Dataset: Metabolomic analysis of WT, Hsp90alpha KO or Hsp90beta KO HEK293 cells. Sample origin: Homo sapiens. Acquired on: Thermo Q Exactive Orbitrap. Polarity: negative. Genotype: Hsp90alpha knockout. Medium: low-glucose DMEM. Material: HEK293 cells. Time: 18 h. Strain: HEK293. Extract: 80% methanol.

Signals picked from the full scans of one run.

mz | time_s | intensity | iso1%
179.035 | 750 | 9.3e4 | -
162.031 | 750 | 8.0e4 | -
120.038 | 751 | 3.3e5 | -
155.002 | 751 | 3.2e5 | -
143.108 | 751 | 3.2e5 | -
207.051 | 751 | 1.8e5 | -
327.061 | 751 | 1.1e5 | -
180.030 | 751 | 7.9e4 | -
130.042 | 752 | 3.8e5 | -
112.015 | 752 | 1.1e5 | -
135.945 | 752 | 9.8e4 | -
123.056 | 752 | 9.4e4 | -
124.004 | 752 | 9.4e4 | -
180.067 | 752 | 8.1e4 | -
142.014 | 752 | 7.3e4 | -
91.031 | 752 | 7.3e4 | -
153.019 | 752 | 7.1e4 | -
782.821 | 754 | 2.9e5 | -
334.879 | 754 | 1.7e5 | -
168.043 | 754 | 1.1e5 | -
198.017 | 754 | 1.1e5 | -
262.032 | 754 | 9.6e4 | -
378.012 | 754 | 6.5e4 | -
146.028 | 754 | 6.2e4 | -
449.152 | 754 | 3.3e4 | -
139.040 | 755 | 6.3e4 | -
257.176 | 756 | 1.5e5 | -
107.053 | 756 | 6.8e4 | -
173.118 | 756 | 5.5e4 | -
363.019 | 759 | 4.1e5 | -
289.115 | 759 | 1.9e5 | -
387.092 | 759 | 9.6e4 | -
99.045 | 759 | 7.4e4 | -
514.824 | 759 | 7.4e4 | -
167.010 | 759 | 5.4e4 | -
168.067 | 759 | 4.8e4 | -
239.068 | 759 | 4.3e4 | -
460.996 | 760 | 7.9e4 | -
212.075 | 760 | 7.1e4 | -
164.035 | 760 | 6.7e4 | -
